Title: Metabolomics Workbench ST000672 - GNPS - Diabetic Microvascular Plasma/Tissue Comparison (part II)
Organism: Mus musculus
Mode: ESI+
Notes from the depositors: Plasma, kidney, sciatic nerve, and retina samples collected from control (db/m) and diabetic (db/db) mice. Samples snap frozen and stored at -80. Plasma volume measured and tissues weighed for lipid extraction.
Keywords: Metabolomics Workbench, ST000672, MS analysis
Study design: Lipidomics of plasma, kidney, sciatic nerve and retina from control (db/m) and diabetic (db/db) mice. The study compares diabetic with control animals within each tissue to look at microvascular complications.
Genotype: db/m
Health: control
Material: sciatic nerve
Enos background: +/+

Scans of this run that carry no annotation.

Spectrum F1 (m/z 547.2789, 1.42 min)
m/z: 530.3746 547.2811 184.0737 403.2328 404.2344 292.2380 529.3696 133.0876 247.2055 291.2305 336.2593 316.1820 121.0647 383.1463
RA: 100 48 14 12 12 11 9 7 6 6 5 5 5 5

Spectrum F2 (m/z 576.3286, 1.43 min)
m/z: 576.3314 496.4182 455.1869 479.3924 516.2321 88.1140 518.3190 559.4017 559.3807 516.2872 133.0848 319.1953
RA: 100 43 35 25 24 24 6 4 4 3 3 2

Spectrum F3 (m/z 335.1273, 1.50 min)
m/z: 335.1244 149.0200 214.9569 256.9625 192.0803 252.1290 88.1093 133.1213
RA: 100 16 10 10 4 4 2 2

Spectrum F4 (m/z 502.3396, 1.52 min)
m/z: 485.3464 359.2057 443.2727 291.2303 133.0871 165.0912 319.2834 313.2713 247.2050 405.3423 459.2560 339.2939 361.2699
RA: 100 34 20 18 8 8 7 6 6 5 5 4 4

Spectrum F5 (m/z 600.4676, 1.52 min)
m/z: 600.4617 415.2508 518.3220 583.4321 459.2534 133.0836 539.2041 582.3344 540.2920 516.3140 89.0604 437.2220 262.0464 540.2133 177.1104 265.1628 582.3582 221.1310 583.3992 505.1510 262.0875 462.9815
RA: 100 22 19 7 7 5 4 3 3 3 3 3 2 2 2 2 2 1 1 1 1 1

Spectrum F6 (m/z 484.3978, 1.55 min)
m/z: 441.2361 484.4024 176.9931 88.1134 423.2314 423.2135 411.2682
RA: 100 20 9 8 5 5 4

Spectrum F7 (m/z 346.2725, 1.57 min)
m/z: 346.2740 329.0044 98.9849 174.9912 252.9948 250.9969 329.0873 176.9947 227.1461 253.0121 311.2613
RA: 100 68 28 17 16 15 10 9 4 3 3

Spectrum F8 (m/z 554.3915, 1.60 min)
m/z: 496.3373 184.0736 554.3923 478.3272
RA: 100 14 14 7

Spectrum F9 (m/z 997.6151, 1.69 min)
m/z: 997.6263 518.3200 544.3351 459.2493 936.4924 875.4530
RA: 100 59 10 5 4 3

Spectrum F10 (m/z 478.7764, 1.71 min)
m/z: 88.1147 102.1279 434.2423 434.2629
RA: 100 26 13 13

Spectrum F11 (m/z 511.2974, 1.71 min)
m/z: 184.0733 185.0738 314.2760 493.3398 493.3607 370.2886 409.3495 457.1845 457.2057 451.1597 408.3492
RA: 100 34 13 10 9 8 6 5 5 5 4

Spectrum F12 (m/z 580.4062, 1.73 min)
m/z: 522.3543 184.0728 580.4075 504.3446
RA: 100 14 14 6

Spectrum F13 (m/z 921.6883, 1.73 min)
m/z: 921.6890 426.3543 400.3387 860.3963 861.4515 523.3481 904.3244 860.4241
RA: 100 26 16 2 2 2 1 1

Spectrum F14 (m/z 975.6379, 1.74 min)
m/z: 496.3364 975.6354 522.3519 478.3323
RA: 100 46 19 4

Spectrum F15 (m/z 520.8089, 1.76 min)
m/z: 520.8076 457.2005 458.2068 184.0741 499.2832 490.2815 504.3386 339.2834 104.1055 475.2139 505.3437 476.2151 489.7879 461.2380 136.9292 498.7880 518.2686 322.2129 503.2617
RA: 100 57 28 19 17 15 7 7 6 6 5 4 4 4 4 3 3 3 2

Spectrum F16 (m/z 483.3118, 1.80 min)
m/z: 483.3187 342.2980 465.3071 340.2874 341.2909 422.2627 466.3779 266.2609 339.2957 339.2818 310.3019 72.0866
RA: 100 34 17 14 7 5 3 3 3 2 2 2

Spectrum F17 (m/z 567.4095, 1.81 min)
m/z: 480.3048 462.2987 339.2911 88.1109 534.2369 339.2767 534.2573 522.3465 509.3365 419.2612
RA: 100 23 23 11 9 9 5 5 5 5

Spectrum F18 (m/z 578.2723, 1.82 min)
m/z: 457.2014 518.2552 578.2758
RA: 100 78 14

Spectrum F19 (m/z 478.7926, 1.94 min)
m/z: 88.1133 458.1922 201.1624 266.2898 184.1015 458.2133
RA: 100 22 12 10 8 4

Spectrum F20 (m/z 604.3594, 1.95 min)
m/z: 604.3582 524.4494 88.1149 544.3256 507.4287 544.2142 421.2085 544.2568 546.3564 483.2284 602.4240 586.4829 543.2252 88.1252 451.2473 544.3590 483.2076 409.2073 89.0635
RA: 100 16 10 6 6 5 3 3 3 2 2 2 2 2 1 1 1 1 1

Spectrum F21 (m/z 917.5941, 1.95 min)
m/z: 917.5997 480.3097 438.3022 339.2896 462.2975
RA: 100 54 13 8 7

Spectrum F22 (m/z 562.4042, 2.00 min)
m/z: 502.2584 441.2070 88.1130
RA: 100 99 4

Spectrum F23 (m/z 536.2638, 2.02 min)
m/z: 476.2447 415.1909 536.2661 184.0724 161.9610 357.2988 433.2079 339.2836 281.0484
RA: 100 68 31 8 7 7 6 5 4

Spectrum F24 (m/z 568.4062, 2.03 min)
m/z: 510.3548 568.4050 184.0735 492.3430
RA: 100 17 13 7

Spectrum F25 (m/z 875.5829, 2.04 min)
m/z: 438.2960 875.5795 690.6425 533.3433 532.3350 420.2910 284.2979 473.2704
RA: 100 85 54 25 19 12 7 5

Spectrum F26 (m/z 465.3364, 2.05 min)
m/z: 293.3031 311.3133 447.3060 292.2986 391.2819 310.3094
RA: 100 76 74 16 14 11

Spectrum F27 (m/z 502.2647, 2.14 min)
m/z: 502.2641 441.2059 459.2360 443.2514 161.9595
RA: 100 37 7 6 2

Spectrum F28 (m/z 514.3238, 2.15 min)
m/z: 514.3242 455.3082 425.2429 72.0828 454.1866 411.2798 331.3232 328.1953 496.3422
RA: 100 19 13 6 4 2 1 1 1

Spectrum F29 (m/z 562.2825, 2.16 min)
m/z: 441.2060 502.2574 562.2845 459.2138 503.2490
RA: 100 100 38 5 4

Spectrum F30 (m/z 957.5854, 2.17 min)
m/z: 957.5798 486.2932 464.3114 443.2527 904.5142 494.3214 865.4365 459.2269 487.3015 446.3026 843.4650 834.5714 586.1944 922.5109 879.4715 310.3106 926.5068 494.3601 582.2177
RA: 100 50 24 11 9 6 5 4 3 3 3 3 3 3 3 2 2 2 2

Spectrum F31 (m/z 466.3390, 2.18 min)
m/z: 448.3105 294.3069 312.3156 292.2998 423.2888 293.3026 310.3104 311.3127 392.2854 173.0215 464.8334 155.0107
RA: 100 76 55 35 26 26 20 15 12 7 7 4

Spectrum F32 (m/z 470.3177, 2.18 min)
m/z: 470.3202 427.2788 409.2695 161.0187 347.3135
RA: 100 94 19 14 7

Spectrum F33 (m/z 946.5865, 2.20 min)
m/z: 946.5969 464.3130 845.6212 904.5262 446.2994 482.3207 465.3105 922.5290 310.3084 459.2198 483.3283 341.3067 342.3071 886.6065 904.4987 656.2694 292.2987 861.4697
RA: 100 79 24 15 8 7 7 6 5 5 4 4 4 4 4 4 3 3

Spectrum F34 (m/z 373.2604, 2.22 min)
m/z: 295.1954 313.3267 355.2180 284.2685 338.2679 246.2201 356.1187 264.2380 356.2952 373.2640 356.2700 313.2052 331.9559 313.1710 283.2650 81.0715 312.3228
RA: 100 45 26 25 15 12 12 12 11 10 8 7 7 6 6 5 4

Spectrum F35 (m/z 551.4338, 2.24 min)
m/z: 295.1953 551.4329 464.3120
RA: 100 79 10

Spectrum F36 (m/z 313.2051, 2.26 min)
m/z: 295.1935 149.0238 91.0556 205.0882 313.2095 165.0950
RA: 100 61 36 18 16 4

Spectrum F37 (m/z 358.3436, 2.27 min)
m/z: 341.0939 59.0628 358.3435 256.9677 229.0404 88.1140
RA: 100 50 35 15 6 5

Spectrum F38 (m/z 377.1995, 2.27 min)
m/z: 256.9643 377.1981 295.1942 317.0207 98.9788
RA: 100 83 27 9 4

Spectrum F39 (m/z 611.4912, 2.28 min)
m/z: 551.4365 295.1935 524.3682 184.0714 526.2889 551.1721
RA: 100 90 53 16 10 5

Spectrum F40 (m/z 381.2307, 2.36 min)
m/z: 321.2097 381.2362 260.9550
RA: 100 14 5

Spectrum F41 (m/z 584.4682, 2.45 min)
m/z: 584.4730 526.3761 567.4434 371.2268 525.3613 329.3093 89.0626 497.2729 480.2335 523.4098 521.2950 525.3815 184.0709 133.0853 526.2805 460.2180 265.1589 525.3992 554.3284 185.0784 177.1168 523.3000
RA: 100 35 22 5 3 3 3 3 3 2 2 2 2 2 2 2 2 2 2 1 1 1

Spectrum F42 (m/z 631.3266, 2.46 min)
m/z: 546.3506 631.3274 487.2742
RA: 100 98 54

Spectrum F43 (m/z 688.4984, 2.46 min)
m/z: 688.5084 653.4554 397.2236 415.2352 503.3081 483.3737 483.3540 671.4690 227.1260 133.0840 671.5076 503.2859 177.1202 628.3609 671.4545 628.3387 546.3528 431.3813 653.4893 89.0618 524.3725 219.1156
RA: 100 20 17 17 12 11 6 5 5 4 4 3 3 3 3 2 2 2 2 1 1 1

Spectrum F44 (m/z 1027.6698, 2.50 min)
m/z: 546.3511 1027.6654 487.2887 967.5070
RA: 100 85 7 5

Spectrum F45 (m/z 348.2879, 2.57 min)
m/z: 348.2856 331.0018 313.2731 331.2790 98.9854 252.9947 176.9873 174.9931 254.9953 313.2431 239.2358 276.8965 113.0608 201.1102 313.1688 88.1122 331.1703 183.9872 100.1138 264.1436 331.2175
RA: 100 21 12 10 8 5 5 3 3 3 3 2 2 2 2 2 1 1 1 1 1

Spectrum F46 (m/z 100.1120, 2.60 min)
m/z: 55.0581 100.1146 83.0877
RA: 100 77 74

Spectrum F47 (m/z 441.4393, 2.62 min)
m/z: 441.4385 88.1137 321.2056 381.2285 338.3380 383.3138 381.2427 367.2787 340.1888 100.1117 89.1195
RA: 100 66 56 24 15 14 5 4 4 3 3

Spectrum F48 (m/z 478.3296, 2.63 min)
m/z: 88.1134 478.3271 306.3187 460.3233 324.3186
RA: 100 43 14 7 5

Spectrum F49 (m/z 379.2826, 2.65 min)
m/z: 379.2790 214.9527 296.1515 258.9609 257.0028 258.9436 318.9968 256.9691 275.0181 84.0819 194.0957 296.1847 293.2360 280.0959 100.1190 278.1153 214.9868 280.1160 236.1437
RA: 100 40 13 11 11 9 7 6 5 5 5 4 4 4 4 4 3 2 2

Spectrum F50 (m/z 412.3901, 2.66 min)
m/z: 412.3906 59.0625 100.1124 88.1152 325.2878 83.0883 376.3200 395.3299 88.1252
RA: 100 41 39 15 12 4 4 3 2

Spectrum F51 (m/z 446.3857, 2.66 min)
m/z: 446.3824 297.2790 411.3234 100.1109 88.1115 411.3107 85.1041
RA: 100 51 7 5 3 2 2

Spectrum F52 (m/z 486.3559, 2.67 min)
m/z: 486.3582 88.1140 443.2425 469.1948 260.0110 443.2604 426.3499 426.0818 102.1280 100.1162
RA: 100 32 9 8 8 7 4 4 3 2

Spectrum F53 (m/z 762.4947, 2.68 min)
m/z: 184.0705 642.1624 702.2115 185.0753 577.4803 88.1126 702.2664 700.6841 431.0916 658.2224 745.4649 186.0742 744.4730 744.4999 702.3251 638.3001
RA: 100 56 54 37 24 22 21 21 21 21 17 17 11 11 11 10

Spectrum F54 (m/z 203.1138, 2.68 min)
m/z: 82.9987 101.0091 143.0567 143.0182 101.9562 168.1050 143.0690 151.0717
RA: 100 54 45 23 15 10 9 5

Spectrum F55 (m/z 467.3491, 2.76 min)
m/z: 295.3185 449.3195 313.3288 294.3161 393.2951 312.3275 424.2905
RA: 100 55 54 17 12 10 6

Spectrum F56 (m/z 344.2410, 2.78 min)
m/z: 327.0777 327.0057 98.9851 174.9921 251.0006 327.2007 153.0731 88.1133 215.0238
RA: 100 42 23 16 14 9 5 4 4

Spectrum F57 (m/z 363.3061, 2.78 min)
m/z: 363.3028 242.9836 280.1993 183.0372 280.1710 242.9572 328.2563 289.2651 346.2432 321.1609 179.0529 149.0244 251.0510 59.0616 102.1335 157.1023 243.1270 100.1159 198.9842 241.0172 220.0807 139.0421
RA: 100 6 6 3 2 2 2 2 1 1 1 1 1 1 1 1 1 1 1 1 1 1

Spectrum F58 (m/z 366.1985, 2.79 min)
m/z: 279.0920 88.1134 366.2024 201.0460 282.1862 349.2911 349.2398 223.1119
RA: 100 45 33 12 8 8 6 5

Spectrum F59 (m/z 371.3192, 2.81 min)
m/z: 59.0629 129.0567 88.1139 354.3389 311.2612 271.9447 354.3237 353.3148 111.0425 241.1798 101.0573 89.1173 259.1781 123.1155
RA: 100 57 42 31 29 27 23 23 22 19 17 16 13 5

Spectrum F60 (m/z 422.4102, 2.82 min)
m/z: 422.4082 379.3671 319.2843 70.0667 405.3565 336.3202 334.3085 88.1151 151.0946 335.1908 89.0647 405.2916 100.1111 251.0661 365.3560 365.3676
RA: 100 25 15 9 9 8 7 3 3 2 2 1 1 1 1 1
